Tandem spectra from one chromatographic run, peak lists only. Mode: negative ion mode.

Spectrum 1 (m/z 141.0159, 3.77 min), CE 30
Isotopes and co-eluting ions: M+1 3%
141.0197 100
86.0839 21
78.1683 20

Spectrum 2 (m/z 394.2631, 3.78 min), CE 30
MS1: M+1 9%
217.5722 100
102.3873 28
164.4394 26

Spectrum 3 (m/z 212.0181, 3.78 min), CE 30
148.1122 100
146.0965 46
141.0004 29
92.0494 28
136.0425 22
156.0115 19
212.0144 8

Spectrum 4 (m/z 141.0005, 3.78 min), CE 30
118.9438 100
108.2575 92
88.4358 88
99.0325 86

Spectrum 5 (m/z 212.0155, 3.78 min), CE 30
148.1122 100
146.0966 45
92.0494 33
141.0006 31
136.0428 25
156.0117 19
212.0147 6

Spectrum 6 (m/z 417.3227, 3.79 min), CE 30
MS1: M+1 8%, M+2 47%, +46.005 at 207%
129.8479 100
359.8375 84
156.0628 78
122.9851 76

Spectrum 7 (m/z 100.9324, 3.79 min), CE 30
100.9324 100
99.9246 69

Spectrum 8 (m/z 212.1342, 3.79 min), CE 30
148.1122 100
146.0966 45
141.0005 31
92.0493 27
156.0114 21
136.0427 20
212.1356 8
134.0270 5

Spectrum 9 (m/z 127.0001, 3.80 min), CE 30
104.7228 100

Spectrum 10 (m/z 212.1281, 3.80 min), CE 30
148.1122 100
146.0965 48
92.0494 30
141.0004 30
136.0427 24
156.0118 23

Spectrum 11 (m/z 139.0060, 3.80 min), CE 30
96.9589 100
139.0061 38

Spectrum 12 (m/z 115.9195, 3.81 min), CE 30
115.9197 100
89.0132 42
99.9244 13
71.0628 6

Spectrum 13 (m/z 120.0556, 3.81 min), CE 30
120.0554 100
83.2940 6
89.4070 6

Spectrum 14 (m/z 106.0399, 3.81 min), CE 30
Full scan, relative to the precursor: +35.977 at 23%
106.0398 100
77.9371 3

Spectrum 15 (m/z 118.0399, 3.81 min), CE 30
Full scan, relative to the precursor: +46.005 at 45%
118.0399 100
91.0289 49
100.9253 19
75.0360 11

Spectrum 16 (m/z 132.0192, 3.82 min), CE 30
91.0291 100
77.0133 96
85.1689 26
83.2213 25
77.2013 25
70.3532 22

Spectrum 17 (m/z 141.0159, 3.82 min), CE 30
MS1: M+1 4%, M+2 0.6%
141.0191 100
114.0083 28
79.5544 26

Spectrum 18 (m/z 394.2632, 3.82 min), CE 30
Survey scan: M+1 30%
186.1625 100
288.2040 94
382.1764 92
210.0551 89

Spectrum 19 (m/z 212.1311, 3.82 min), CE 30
148.1122 100
146.0966 42
141.0005 31
92.0493 29
136.0427 23
156.0117 20
212.1349 7

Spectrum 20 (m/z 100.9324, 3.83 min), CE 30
100.9324 100
99.9246 78

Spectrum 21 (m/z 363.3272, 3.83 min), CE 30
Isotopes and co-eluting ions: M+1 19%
363.3273 100
90.8296 1

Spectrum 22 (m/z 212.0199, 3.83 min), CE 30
148.1123 100
146.0965 42
92.0494 27
141.0006 23
136.0428 22
156.0118 18

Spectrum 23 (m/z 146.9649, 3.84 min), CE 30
71.2475 100

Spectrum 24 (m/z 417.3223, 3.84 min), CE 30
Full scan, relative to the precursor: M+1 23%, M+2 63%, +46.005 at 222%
89.4603 100
167.9765 88
385.9234 85
157.0777 84
132.6941 81
96.4690 80
161.3211 79

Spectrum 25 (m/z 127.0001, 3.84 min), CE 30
74.8892 100
88.0804 94
120.5888 93

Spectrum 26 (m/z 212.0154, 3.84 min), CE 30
148.1122 100
146.0966 42
141.0004 31
92.0494 30
156.0116 20
136.0427 19

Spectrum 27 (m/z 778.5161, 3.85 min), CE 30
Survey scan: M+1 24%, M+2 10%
778.5159 100
704.5443 31
96.9589 14
168.0422 12
78.9577 12
703.5396 1

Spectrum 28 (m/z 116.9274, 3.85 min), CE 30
116.9271 100
99.9246 21
90.0083 3

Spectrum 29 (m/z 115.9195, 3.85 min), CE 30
115.9195 100
89.0134 34
99.9248 13

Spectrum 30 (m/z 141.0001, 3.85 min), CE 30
108.0246 100
88.7382 86

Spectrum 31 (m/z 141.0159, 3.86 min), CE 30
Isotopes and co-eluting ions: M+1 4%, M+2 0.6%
141.0194 100
116.4862 30

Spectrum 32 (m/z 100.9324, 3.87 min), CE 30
100.9324 100
99.9246 83

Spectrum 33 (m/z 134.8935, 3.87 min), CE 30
134.8936 100
99.9246 3
97.9753 1
120.8726 1

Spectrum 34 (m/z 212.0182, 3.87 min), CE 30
148.1122 100
146.0965 46
141.0004 30
92.0493 28
136.0426 22
156.0116 19

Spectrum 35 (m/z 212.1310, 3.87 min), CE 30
148.1123 100
146.0966 50
141.0005 35
92.0494 31
156.0117 21
136.0429 20

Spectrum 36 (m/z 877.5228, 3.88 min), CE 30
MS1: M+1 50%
281.2487 100
303.2332 64
795.5211 52
152.9952 8
259.2447 6

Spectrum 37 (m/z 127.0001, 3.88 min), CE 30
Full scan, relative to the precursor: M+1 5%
78.4481 100
124.5392 90

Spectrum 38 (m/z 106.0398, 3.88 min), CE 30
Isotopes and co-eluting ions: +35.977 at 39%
106.0400 100
78.2746 4
73.1972 3
79.0294 3
101.3083 3

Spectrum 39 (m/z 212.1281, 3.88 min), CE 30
148.1122 100
146.0964 46
141.0004 30
92.0492 25
156.0116 22
136.0427 21
134.0270 5

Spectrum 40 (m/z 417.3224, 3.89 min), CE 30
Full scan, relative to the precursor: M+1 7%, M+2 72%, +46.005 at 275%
220.6976 100
303.6656 58
274.2353 52
156.7621 48
408.9204 46
83.7830 45

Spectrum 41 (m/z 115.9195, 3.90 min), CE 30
115.9196 100
89.0133 47
99.9243 21

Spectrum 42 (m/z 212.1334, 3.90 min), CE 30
148.1122 100
146.0965 51
141.0004 33
92.0493 28
156.0116 24
136.0428 22

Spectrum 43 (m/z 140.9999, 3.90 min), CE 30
114.0085 100
74.0424 58

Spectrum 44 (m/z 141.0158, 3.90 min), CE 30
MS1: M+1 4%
141.0193 100
104.1285 24
92.1974 19

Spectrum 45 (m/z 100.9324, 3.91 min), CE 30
100.9324 100
75.9862 1

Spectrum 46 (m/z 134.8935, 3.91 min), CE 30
134.8936 100
99.9245 2

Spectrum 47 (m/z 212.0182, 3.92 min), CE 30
148.1122 100
146.0965 45
92.0493 28
141.0005 27
136.0429 22
156.0115 21
134.0269 6

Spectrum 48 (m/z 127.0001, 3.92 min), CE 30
75.1738 100
75.1135 86
103.2089 79

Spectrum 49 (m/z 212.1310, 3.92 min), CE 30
148.1122 100
146.0965 42
141.0006 32
92.0495 28
136.0425 21
156.0116 20
212.1347 7

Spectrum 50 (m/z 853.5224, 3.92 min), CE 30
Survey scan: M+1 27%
281.2487 100
279.2332 90
771.5200 53
152.9950 4

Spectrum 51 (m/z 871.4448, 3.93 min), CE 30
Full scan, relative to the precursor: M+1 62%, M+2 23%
871.4444 100
152.9950 33
196.8945 26
499.1558 21
78.9578 17
501.1734 17
236.9256 14
853.4283 14
179.8919 9
180.8992 8
235.9183 7
116.9274 7
281.2492 6
150.9794 5
99.9248 3
304.2419 3
279.2332 3
115.9194 3
574.2010 2
572.1873 2
237.9340 2
518.1691 2

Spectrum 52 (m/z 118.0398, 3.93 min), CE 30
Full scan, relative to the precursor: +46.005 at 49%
118.0401 100
91.0290 48
100.9249 17
87.9031 9

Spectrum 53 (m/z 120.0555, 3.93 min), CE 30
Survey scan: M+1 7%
120.0555 100
79.0286 6

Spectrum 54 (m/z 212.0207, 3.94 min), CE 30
148.1122 100
146.0965 44
92.0493 28
141.0004 27
136.0426 20
156.0117 19
134.0273 7

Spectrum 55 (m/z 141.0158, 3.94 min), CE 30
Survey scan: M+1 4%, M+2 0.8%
141.0186 100
114.0083 36
93.3480 29
82.2482 28
85.2380 28
77.6968 27

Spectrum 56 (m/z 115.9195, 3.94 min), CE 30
115.9196 100
89.0133 60
99.9245 16

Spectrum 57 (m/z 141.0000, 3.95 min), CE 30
114.0093 100
99.8557 88
80.1024 85

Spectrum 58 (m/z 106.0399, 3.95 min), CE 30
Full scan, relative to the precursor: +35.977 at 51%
106.0399 100
78.7020 3
82.4856 3

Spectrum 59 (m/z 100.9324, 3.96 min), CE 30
100.9324 100
99.9246 77

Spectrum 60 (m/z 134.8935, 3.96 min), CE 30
134.8936 100
99.9247 2

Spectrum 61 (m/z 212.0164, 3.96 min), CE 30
148.1122 100
146.0965 42
92.0493 32
141.0005 31
156.0113 22
136.0428 22

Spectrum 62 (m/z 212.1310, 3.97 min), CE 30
148.1122 100
146.0965 45
141.0005 31
92.0494 28
156.0116 20
136.0428 20
134.0274 6

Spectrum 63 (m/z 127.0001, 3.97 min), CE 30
72.9986 100
84.5592 96

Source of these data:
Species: Homo sapiens
Acquired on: Thermo Q Exactive HF hybrid Orbitrap
Sample: material: iPSC-derived cardiomyocytes; method: reversed phase C18, negative mode; time: 12 days; genotype: HADHA mutant; treatment: fatty acid supplementation; mass range: lowmz
Data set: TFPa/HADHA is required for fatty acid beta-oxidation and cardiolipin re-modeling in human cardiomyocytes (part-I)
